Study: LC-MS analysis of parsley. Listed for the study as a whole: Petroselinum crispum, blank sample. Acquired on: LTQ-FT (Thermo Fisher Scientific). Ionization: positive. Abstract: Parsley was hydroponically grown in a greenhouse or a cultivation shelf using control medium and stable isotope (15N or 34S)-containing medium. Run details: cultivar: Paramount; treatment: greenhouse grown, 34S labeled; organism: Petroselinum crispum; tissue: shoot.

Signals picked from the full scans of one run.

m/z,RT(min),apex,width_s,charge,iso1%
968.5981,101.09,3.6e4,21,-,-
718.4905,101.09,2.1e4,28,1,37
617.4213,101.12,7.3e4,17,-,-
583.4158,101.12,3.1e4,15,1,37
581.6071,101.16,2.2e4,19,-,-
823.4749,101.19,5.0e4,15,1,33
845.4573,101.19,4.0e4,13,1,42
969.6015,101.19,2.6e4,19,1,28
840.4658,101.23,6.5e4,13,1,46
878.5507,101.27,2.7e4,15,-,-
931.5787,101.33,2.8e4,35,-,-
915.6046,101.33,2.7e4,33,1,67
569.5153,101.37,3.3e4,50,1,35
801.4304,101.40,9.5e4,12,1,36
797.4178,101.40,2.4e4,14,-,-
779.4490,101.43,8.2e4,12,1,41
796.5038,101.43,4.3e4,20,1,45
810.4906,101.43,3.7e4,12,1,46
796.4156,101.43,2.6e4,16,-,-
689.3984,101.43,2.2e4,12,1,28
375.2687,101.47,6.9e4,14,1,33
205.1952,101.47,5.5e4,16,1,15
581.6352,101.47,3.2e4,18,-,-
650.0615,101.47,2.8e4,34,-,-
526.2461,101.47,2.7e4,8,-,-
613.9467,101.47,2.3e4,23,-,-
1381.3315,101.47,2.1e4,17,-,-
601.4270,101.50,4.0e4,14,1,39
799.4619,101.53,6.7e4,10,1,46
815.4368,101.53,4.9e4,12,1,54
405.2066,101.56,2.2e4,14,-,-
785.4835,101.60,5.1e4,13,1,39
581.6260,101.60,3.9e4,32,-,-
583.4162,101.60,2.6e4,16,-,-
736.7192,101.60,2.5e4,43,-,-
480.4755,101.60,2.4e4,56,-,-
645.3715,101.63,5.8e4,14,-,-
801.4571,101.63,5.8e4,13,1,51
526.2308,101.63,3.3e4,34,-,-
780.4965,101.63,2.8e4,9,1,42
599.4109,101.66,7.7e4,31,1,49
766.4644,101.66,6.7e4,12,1,35
336.3265,101.66,5.7e4,18,1,22
822.4915,101.66,3.7e4,12,1,43
780.4831,101.66,3.6e4,10,1,44
836.5069,101.66,3.1e4,14,1,58
313.2740,101.66,2.1e4,36,-,-
550.3176,101.69,4.7e4,14,1,38
755.4609,101.69,3.0e4,14,-,-
267.2110,101.69,2.5e4,16,-,-
600.4126,101.69,2.4e4,27,-,-
613.9305,101.69,2.2e4,34,-,-
581.6185,101.73,3.0e4,10,-,-
650.0425,101.73,2.9e4,21,-,-
690.6692,101.73,2.2e4,16,-,-
643.5892,101.77,7.2e4,17,1,38
666.6056,101.77,5.8e4,19,1,45
681.4859,101.77,4.9e4,52,1,30
203.1796,101.77,4.1e4,16,-,-
705.5661,101.77,3.4e4,12,1,48
262.2168,101.77,2.3e4,8,-,-
526.2187,101.80,3.4e4,23,-,-
757.5853,101.80,3.1e4,27,1,43
526.2270,101.80,2.8e4,21,-,-
480.4612,101.80,2.3e4,15,-,-
595.5316,101.83,6.6e4,32,1,37
581.6092,101.83,3.8e4,23,-,-
650.0312,101.83,3.1e4,19,-,-
451.2852,101.83,2.8e4,12,-,-
613.9197,101.83,2.8e4,23,-,-
736.4538,101.86,6.5e4,13,1,29
663.4564,101.86,5.9e4,59,1,43
778.4648,101.86,4.5e4,13,1,44
792.4806,101.86,4.5e4,13,1,40
750.4324,101.86,2.2e4,11,1,47
711.4338,101.89,6.0e4,13,-,-
580.3286,101.92,5.7e4,13,1,39
581.6372,101.92,3.2e4,13,-,-
824.5555,101.95,7.7e4,23,1,46
1088.6429,101.98,4.4e4,22,1,69
796.5240,102.01,6.9e4,13,1,50
694.4989,102.01,3.8e4,32,1,47
581.6030,102.04,3.6e4,9,-,-
526.2171,102.04,3.5e4,14,-,-
941.6222,102.04,3.1e4,37,1,55
957.5961,102.04,2.8e4,39,-,-
613.9175,102.04,2.6e4,7,-,-
744.5080,102.10,6.2e4,29,-,-
734.4391,102.10,5.6e4,13,1,24
748.4548,102.10,5.3e4,13,1,30
526.2367,102.10,3.7e4,22,-,-
650.0487,102.10,3.6e4,20,-,-
613.9402,102.10,2.8e4,20,-,-
690.6801,102.10,2.6e4,20,-,-
505.3329,102.10,2.6e4,27,1,30
480.4789,102.10,2.3e4,22,-,-
1105.0632,102.10,2.2e4,22,-,-
692.4279,102.13,1.2e5,11,1,25
664.4070,102.13,8.1e4,11,-,-
685.3030,102.13,7.5e4,13,1,29
